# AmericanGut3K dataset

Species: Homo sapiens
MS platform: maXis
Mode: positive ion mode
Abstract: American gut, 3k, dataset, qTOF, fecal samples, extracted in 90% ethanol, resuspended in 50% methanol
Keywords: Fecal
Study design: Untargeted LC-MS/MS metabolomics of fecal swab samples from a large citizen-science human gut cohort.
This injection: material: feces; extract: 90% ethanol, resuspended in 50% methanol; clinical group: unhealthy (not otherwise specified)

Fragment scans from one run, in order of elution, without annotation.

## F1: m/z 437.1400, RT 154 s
437.138  100; 435.224  27; 379.127  13; 304.120  12; 435.131  9; 241.094  8; 142.051  8; 193.128  7; 154.982  7; 419.214  7; 149.080  7; 184.108  7; 287.174  7; 201.804  6; 275.070  6; 113.056  6; 116.069  6; 221.070  6; 228.108  6; 134.958  6; 166.008  6; 187.029  6

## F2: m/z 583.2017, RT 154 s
583.198  100; 463.256  25; 283.103  14; 456.145  11; 297.034  11; 483.267  10; 191.044  9; 227.178  9; 543.265  9; 575.045  9; 563.261  8; 292.045  8; 185.130  8; 322.100  8; 333.947  8; 441.109  8; 513.489  8; 439.160  8; 332.208  7; 403.052  7; 459.417  7; 467.151  7

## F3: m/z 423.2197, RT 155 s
421.166  100; 423.221  51; 363.165  22; 376.231  3; 211.091  3; 264.158  3; 364.157  3

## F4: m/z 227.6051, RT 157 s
205.092  100; 161.064  61; 183.078  60; 207.053  41; 163.026  32; 145.017  31; 189.044  29; 174.073  13; 139.052  12; 152.058  6; 89.060  5; 225.061  4; 131.083  4; 156.867  3; 126.043  3; 184.076  3; 148.062  3

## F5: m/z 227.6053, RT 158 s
205.090  100; 161.064  64; 183.077  61; 207.053  39; 163.027  32; 189.044  30; 145.017  25; 139.051  24; 174.072  8; 143.001  7; 225.066  7; 218.094  6; 181.035  5; 124.992  5; 186.945  5; 190.045  4; 152.061  4; 78.005  4; 182.054  4; 162.998  4; 148.036  4

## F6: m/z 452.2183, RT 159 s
452.218  100; 393.209  61; 394.214  12

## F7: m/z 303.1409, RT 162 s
303.141  100; 301.155  16; 86.095  15; 275.110  13; 203.111  10; 171.106  8; 147.076  8; 163.022  8; 218.144  8; 110.073  8; 160.032  8; 249.094  8; 250.138  8; 185.074  7; 273.131  7; 212.094  7; 211.071  7; 194.934  6; 227.084  6; 237.821  6; 98.974  6; 158.092  6

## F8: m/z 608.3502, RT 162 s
608.351  100; 133.083  56; 89.058  55; 459.281  53; 460.283  26; 525.295  18; 177.109  14; 467.491  13; 298.096  12; 561.213  11; 170.971  10; 375.220  10; 560.665  10; 429.160  9; 461.284  9; 481.268  9; 497.190  9; 273.047  8; 360.084  8; 333.029  8; 444.685  8; 130.058  7

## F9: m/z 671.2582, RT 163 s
671.252  100; 598.854  15; 551.305  14; 180.040  13; 473.533  13; 350.127  11; 429.104  11; 477.006  11; 605.561  11; 259.105  10; 293.029  10; 380.195  10; 276.716  10; 531.536  10; 595.088  10; 414.829  10; 515.385  10; 101.069  9; 475.504  9; 628.146  9; 283.260  9; 340.064  9

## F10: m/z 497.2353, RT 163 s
497.236  100; 495.296  5; 495.241  4; 251.078  2; 225.087  1; 494.279  1; 271.133  1; 189.040  1; 257.117  1; 360.290  1; 466.275  1; 434.088  1; 233.064  1; 357.073  1; 253.084  1; 231.032  1; 120.080  1; 268.096  1; 293.163  1; 494.224  1; 98.094  1; 472.335  1

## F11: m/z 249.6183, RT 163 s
227.104  100; 205.089  50; 161.064  39; 207.054  37; 233.068  32; 189.042  24; 163.028  24; 174.072  18; 145.017  17; 183.077  16; 228.105  8; 196.086  8; 139.052  8; 181.037  6; 234.075  6; 152.062  5; 225.067  5; 89.057  4

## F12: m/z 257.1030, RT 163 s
257.102  100; 138.032  37; 147.037  33; 204.073  18; 178.997  18; 235.093  17; 182.059  15; 205.017  13; 249.038  12; 226.084  9; 222.017  9; 160.045  8; 207.016  7; 250.043  6; 202.998  6; 162.989  5; 89.061  5; 231.029  5; 158.970  4; 183.059  4; 185.052  4; 219.025  4

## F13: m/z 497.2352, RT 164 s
497.237  100; 495.241  77; 437.233  10; 495.300  4

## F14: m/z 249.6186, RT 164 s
227.103  100; 205.091  53; 233.068  49; 207.053  48; 189.042  41; 183.078  34; 161.064  32; 163.028  24; 145.019  21; 174.072  17; 139.051  14; 215.058  8; 225.063  6; 196.087  5; 190.043  5; 181.041  4; 218.093  4; 193.066  4

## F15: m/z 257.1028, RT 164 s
257.103  100; 147.037  53; 160.045  37; 182.056  34; 161.067  23; 235.089  23; 205.012  22; 205.094  21; 204.069  20; 155.053  18; 183.078  17; 226.085  16; 249.038  13; 116.963  13; 158.972  13; 181.063  12; 233.070  12; 178.999  12; 160.990  12; 206.020  12; 222.013  11; 146.040  11

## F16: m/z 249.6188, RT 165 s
227.103  100; 207.053  36; 139.051  35; 161.064  31; 205.093  29; 183.076  29; 145.020  27; 163.028  27; 233.069  27; 196.086  16; 189.048  15; 174.070  11; 225.091  11; 208.061  10; 181.042  8; 218.100  8; 228.137  7; 155.116  7; 89.058  6; 206.093  6; 231.950  6; 227.073  6

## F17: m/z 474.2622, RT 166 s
459.280  100; 133.085  93; 89.058  79; 103.038  71; 177.111  40; 87.043  15; 221.136  14; 235.117  12; 474.259  12; 460.282  12; 147.064  11; 191.090  10; 131.070  10; 175.096  7; 427.253  6; 265.162  5; 219.120  5; 134.089  4; 309.188  4; 415.259  4; 90.063  4; 353.212  4

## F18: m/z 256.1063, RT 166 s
256.106  100; 227.102  18; 205.093  17; 161.064  15; 196.083  14; 183.076  12; 139.054  10; 147.036  9; 146.037  8; 189.043  8; 174.066  7; 159.049  6; 233.071  6; 181.064  6; 168.056  6; 183.911  5; 138.028  5; 145.016  4; 207.052  4; 197.093  4; 151.030  4; 146.012  4

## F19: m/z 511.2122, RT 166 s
509.220  100; 511.215  24; 451.215  14; 393.210  4

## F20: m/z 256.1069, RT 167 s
256.105  100; 168.053  22; 183.078  18; 227.106  18; 174.079  15; 205.088  12; 254.157  12; 146.041  11; 133.018  9; 189.048  8; 145.015  8; 195.054  8; 147.038  8; 235.085  7; 212.078  7; 141.047  7; 161.059  6; 155.045  6; 114.090  6; 163.028  6; 217.090  6; 225.089  6

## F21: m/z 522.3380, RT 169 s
503.306  100; 520.333  94; 133.085  49; 89.059  48; 504.309  23; 177.111  22; 271.130  14; 221.138  7; 505.312  5; 522.339  5; 134.089  4; 87.043  4; 265.164  4; 309.189  4; 459.279  3

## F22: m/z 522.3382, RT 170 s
503.306  100; 520.333  85; 89.059  47; 133.085  47; 504.311  23; 177.111  22; 271.129  7; 221.138  7; 522.336  5; 505.310  5; 87.043  4; 265.162  4; 134.088  3

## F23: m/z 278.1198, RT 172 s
278.121  100; 183.077  21; 146.043  16; 168.053  16; 205.093  12; 207.056  12; 161.067  11; 174.069  9; 181.065  8; 218.100  8; 227.103  8; 147.036  8; 145.016  7; 251.078  7; 177.058  7; 196.083  7; 160.046  6; 197.187  5; 152.058  5; 155.032  5; 228.111  5; 162.027  4

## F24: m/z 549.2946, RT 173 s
103.037  100; 495.241  84; 531.266  36; 437.236  25; 549.294  25; 147.063  18; 89.059  17; 191.088  14; 87.042  14; 133.085  13; 177.111  11; 532.273  11; 485.260  10; 163.096  8; 175.093  8; 103.073  7; 279.146  7; 235.120  6; 496.244  6; 131.067  5; 119.070  4; 121.082  4

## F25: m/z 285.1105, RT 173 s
285.112  100; 181.062  21; 146.038  16; 225.085  14; 262.105  14; 234.091  14; 256.108  13; 233.074  12; 261.059  10; 190.069  9; 140.032  9; 211.070  9; 168.055  8; 183.079  8; 204.074  8; 283.114  8; 141.049  8; 160.072  8; 257.983  8; 203.071  8; 116.037  6; 207.058  6

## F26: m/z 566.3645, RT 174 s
564.359  100; 547.332  65; 133.085  41; 89.059  37; 548.336  17; 177.111  15; 293.143  6; 566.366  6; 549.341  4; 221.138  4

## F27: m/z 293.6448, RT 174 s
271.131  100; 277.095  62; 233.069  53; 189.043  48; 251.079  43; 249.117  36; 207.053  30; 145.016  27; 205.089  24; 161.065  17; 163.027  17; 227.102  15; 196.086  15; 218.098  13; 183.076  12; 181.036  12; 240.111  11; 174.073  11; 259.085  8; 250.121  7; 139.049  5; 262.130  4

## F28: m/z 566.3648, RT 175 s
564.359  100; 547.333  63; 133.085  35; 89.059  34; 548.336  15; 177.111  15; 566.366  7; 549.337  4; 221.137  4

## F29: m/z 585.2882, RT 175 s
583.294  100; 585.289  51; 525.289  14; 526.289  3

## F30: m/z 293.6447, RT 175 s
271.129  100; 233.069  49; 277.095  45; 207.053  36; 189.043  32; 163.027  24; 145.016  22; 205.088  21; 174.074  20; 196.084  18; 251.078  16; 89.059  15; 240.108  13; 183.075  12; 161.068  12; 249.118  11; 227.103  11; 278.100  8; 215.060  8; 139.051  7; 218.097  7; 208.059  5

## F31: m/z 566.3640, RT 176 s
564.358  100; 547.332  63; 89.059  35; 133.085  33; 548.335  19; 177.112  14; 566.362  6; 221.138  4; 87.042  3

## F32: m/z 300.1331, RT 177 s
300.131  100; 189.042  27; 159.047  23; 227.104  21; 271.130  20; 249.115  19; 247.099  17; 181.061  16; 203.072  16; 218.097  15; 225.088  14; 207.052  12; 146.037  12; 205.087  11; 196.083  11; 126.036  8; 137.034  8; 163.026  8; 133.035  7; 247.007  7; 125.098  7; 251.109  7

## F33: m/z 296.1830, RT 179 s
89.059  100; 133.085  85; 177.111  36; 124.079  27; 102.067  25; 155.099  20; 80.054  13; 87.042  8; 221.135  7; 111.073  6; 134.089  6; 146.093  5; 199.124  4; 90.062  3

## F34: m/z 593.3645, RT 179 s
591.358  100; 133.085  73; 89.059  64; 177.112  40; 221.138  14; 265.164  10; 87.043  8; 309.190  7; 593.366  6; 175.096  5; 353.215  5; 131.070  5; 397.243  4; 134.088  4; 547.333  4; 503.307  4; 178.114  4

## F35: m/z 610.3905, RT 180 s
608.385  100; 591.360  45; 89.059  34; 133.085  31; 592.362  13; 177.112  12; 610.389  6; 221.138  4; 87.043  3

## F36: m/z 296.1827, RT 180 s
89.058  100; 133.085  87; 102.066  40; 155.098  29; 177.111  28; 124.080  27; 80.052  11; 221.141  10; 111.073  7; 168.102  7; 90.060  7; 142.092  6; 115.070  4; 87.040  4; 151.144  3; 147.096  3; 235.050  3; 267.191  3; 117.092  3

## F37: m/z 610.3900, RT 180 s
608.386  100; 591.360  48; 133.085  35; 89.059  34; 592.361  12; 177.112  12; 610.390  8; 87.043  5; 221.138  4; 593.363  3

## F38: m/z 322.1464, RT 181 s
322.144  100; 203.076  21; 168.055  16; 147.040  11; 159.049  8; 196.086  8; 277.096  6; 233.066  6; 182.061  6; 146.038  6; 89.062  5; 177.045  5; 205.092  5; 189.040  4; 87.100  4; 181.062  4; 221.070  4; 117.037  4; 251.074  4; 187.011  3; 215.064  3; 190.064  3

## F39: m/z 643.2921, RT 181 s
643.291  100; 641.293  44; 525.287  8; 583.294  8; 627.325  5; 640.329  5; 180.086  5; 341.089  4; 584.293  4; 547.705  4; 491.759  3; 179.003  3; 442.131  3; 557.242  3; 423.201  3; 230.077  3; 189.057  3; 319.205  3; 392.931  3; 460.271  3; 463.174  3; 482.204  3

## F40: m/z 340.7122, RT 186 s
89.059  100; 133.085  79; 177.111  38; 155.098  28; 102.067  23; 124.081  16; 80.054  14; 221.139  13; 146.094  10; 199.126  7; 111.071  6; 87.042  6; 90.062  4

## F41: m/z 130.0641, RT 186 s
130.064  100; 103.049  6; 88.947  4

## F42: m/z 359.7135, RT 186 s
89.058  100; 133.085  48; 144.077  44; 166.089  44; 351.201  35; 210.115  33; 188.102  30; 177.111  25; 337.170  23; 207.054  21; 251.081  21; 233.070  19; 145.017  19; 232.127  16; 351.701  14; 189.043  13; 277.095  13; 254.142  11; 262.125  11; 163.026  10; 240.111  9; 218.101  9

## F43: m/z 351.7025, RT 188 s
89.058  100; 133.085  68; 166.089  62; 144.076  61; 188.103  43; 177.110  20; 210.115  17; 221.141  13; 232.130  9; 283.175  7; 351.703  6; 134.088  6; 217.108  5; 222.142  5; 90.064  4; 153.081  4; 131.070  4; 331.171  4; 178.121  3; 276.159  3; 307.684  3; 91.065  3

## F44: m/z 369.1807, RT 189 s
369.182  100; 89.060  6; 133.085  6; 103.036  4; 367.680  3; 235.118  3; 367.175  3; 147.065  3; 233.069  2; 182.067  2; 341.069  2; 249.038  2; 243.950  2; 345.018  2; 217.105  2; 151.026  2; 306.205  2; 188.101  2; 193.067  2; 350.165  2; 340.177  2

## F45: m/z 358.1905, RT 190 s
133.086  100; 89.058  60; 351.209  37; 188.108  36; 144.074  36; 103.037  26; 80.052  22; 177.118  22; 199.127  20; 217.100  19; 240.112  17; 155.101  16; 314.163  16; 151.069  16; 207.055  13; 301.133  13; 167.095  12; 233.073  12; 166.088  12; 147.058  11; 231.084  11; 270.162  11

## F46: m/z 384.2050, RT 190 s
384.205  100; 89.058  7; 166.090  5; 381.698  5; 133.086  4; 188.103  4; 144.077  4; 382.201  3; 210.114  2; 177.110  2; 373.212  2; 254.147  1; 373.712  1; 374.215  1; 90.062  1; 221.141  1; 251.082  1; 163.026  1; 145.015  1

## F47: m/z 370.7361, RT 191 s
89.058  100; 133.085  89; 177.113  43; 155.100  18; 166.090  18; 144.076  18; 199.127  16; 221.138  15; 102.067  10; 188.099  9; 362.221  9; 124.080  8; 146.093  8; 80.054  7; 210.114  6; 265.163  6; 369.184  6; 232.130  5; 87.044  5; 134.090  4; 90.062  3; 340.204  3

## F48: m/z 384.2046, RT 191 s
384.205  100; 89.058  9; 381.695  6; 133.085  4; 382.198  3; 166.090  3; 188.102  2; 144.076  2; 373.712  2; 373.213  2; 177.114  2; 210.116  1; 382.697  1; 90.063  1; 221.137  1; 254.141  1; 374.214  1; 222.146  1; 211.115  1; 107.073  1; 134.082  1

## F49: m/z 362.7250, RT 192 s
89.058  100; 133.085  98; 177.112  43; 102.067  26; 124.080  24; 155.097  21; 221.138  13; 199.125  10; 80.053  9; 90.062  7; 164.104  6; 146.095  5; 111.074  5; 134.089  4; 87.042  4; 175.097  4; 107.071  3; 265.163  3

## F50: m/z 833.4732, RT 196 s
833.472  100; 829.519  6; 133.085  3; 830.516  3; 89.058  2; 90.061  1; 177.113  1; 134.086  1

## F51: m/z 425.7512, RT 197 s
89.059  100; 133.085  75; 417.239  65; 188.102  47; 177.111  41; 166.089  41; 210.117  40; 144.077  31; 417.741  26; 254.141  20; 232.130  20; 406.252  16; 276.157  13; 221.137  11; 134.088  8; 199.128  8; 233.069  8; 298.172  7; 265.161  6; 403.212  6; 395.729  6; 414.766  5

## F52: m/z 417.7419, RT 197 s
89.059  100; 133.085  84; 188.103  57; 144.077  52; 166.089  46; 177.112  36; 221.139  21; 210.116  18; 232.130  15; 254.143  7; 134.086  7; 90.062  7; 87.043  6; 393.208  6; 175.096  6; 276.155  5; 283.171  5; 417.741  5; 102.067  5; 375.196  5; 155.101  5; 222.142  5

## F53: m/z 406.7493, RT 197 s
89.058  100; 133.086  100; 177.111  62; 155.099  34; 124.079  24; 221.138  19; 80.054  16; 102.067  15; 199.127  14; 146.094  12; 178.115  7; 265.165  6; 87.042  6; 134.088  6; 90.063  5; 131.071  4; 243.152  4; 195.122  4; 111.072  4; 103.036  4; 164.103  3

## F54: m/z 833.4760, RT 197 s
833.473  100; 829.520  4; 830.515  4; 89.060  3; 831.531  2; 133.083  1; 812.509  1; 828.519  1; 591.719  1; 813.493  1; 410.261  1; 398.971  1; 472.091  1; 831.244  1; 251.129  1; 87.043  1; 280.740  1

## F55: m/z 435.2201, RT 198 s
435.221  100; 133.086  17; 89.056  13; 432.718  8; 210.113  8; 254.144  7; 195.090  5; 424.231  5; 432.210  4; 199.129  4; 103.034  4; 177.110  4; 151.065  4; 144.078  4; 178.114  3; 329.189  3; 353.223  3; 424.733  3; 433.218  3; 166.091  3; 261.130  3; 176.100  3

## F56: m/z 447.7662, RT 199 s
89.058  100; 133.085  94; 439.253  76; 439.755  34; 188.102  33; 232.129  32; 177.112  29; 210.117  27; 166.090  26; 144.075  19; 254.142  16; 221.138  16; 276.156  12; 207.052  12; 436.777  12; 233.071  9; 251.080  9; 428.269  7; 124.082  7; 243.155  7; 178.116  6; 428.773  6

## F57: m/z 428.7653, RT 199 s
89.059  100; 133.085  94; 177.111  55; 155.098  29; 199.125  20; 221.137  19; 102.066  15; 124.079  15; 80.054  12; 87.043  11; 146.094  10; 168.109  8; 134.088  5; 265.165  5; 178.112  4; 175.094  4; 90.063  4; 195.122  4; 131.070  3

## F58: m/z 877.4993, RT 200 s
877.499  100; 873.548  6; 874.548  4; 133.087  4; 89.059  1; 221.140  1; 251.076  1; 544.297  1; 647.108  1; 177.109  1; 381.220  1; 159.082  1; 199.094  1; 317.199  1; 875.510  1; 139.073  1; 466.022  1; 533.137  1; 871.473  1; 141.053  1; 326.209  1; 540.210  1

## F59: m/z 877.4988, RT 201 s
877.499  100; 873.549  4; 874.557  4; 875.546  2; 218.031  2; 174.075  2; 723.468  2; 245.159  2; 417.149  2; 420.237  2; 313.029  1; 417.223  1; 351.174  1; 376.193  1; 843.344  1; 257.145  1; 609.204  1; 89.059  1; 217.113  1; 565.280  1; 596.146  1; 596.251  1

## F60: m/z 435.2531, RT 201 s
89.058  100; 133.083  69; 155.098  50; 177.112  44; 199.125  35; 103.037  27; 80.053  20; 221.133  20; 147.066  14; 102.067  12; 175.095  12; 124.080  10; 111.076  8; 131.068  8; 162.087  7; 200.131  7; 243.149  7; 87.042  6; 103.078  6; 134.086  6; 428.758  6; 115.071  5

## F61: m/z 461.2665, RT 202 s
89.059  100; 133.085  85; 166.090  46; 177.112  43; 144.077  25; 188.103  25; 221.139  22; 232.128  20; 210.116  17; 199.126  15; 155.098  12; 265.164  12; 450.276  8; 243.149  7; 461.267  7; 175.095  6; 134.087  6; 80.054  5; 254.141  5; 87.043  4; 131.070  4; 178.116  4

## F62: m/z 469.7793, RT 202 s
461.266  100; 89.058  100; 133.085  90; 188.102  48; 232.129  47; 461.768  45; 177.112  44; 166.089  40; 210.116  38; 144.077  31; 254.145  24; 450.778  23; 450.280  21; 458.787  15; 276.158  15; 221.136  13; 462.271  9; 265.162  7; 102.067  7; 233.066  7; 309.189  7; 199.127  7

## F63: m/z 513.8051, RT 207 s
89.058  100; 133.085  76; 505.294  53; 513.803  41; 177.111  38; 505.797  37; 144.076  33; 166.090  23; 210.114  22; 188.104  18; 232.128  18; 254.139  17; 221.137  16; 502.811  15; 243.154  11; 102.066  11; 276.153  11; 506.293  10; 265.165  8; 320.193  8; 494.304  7; 483.282  6
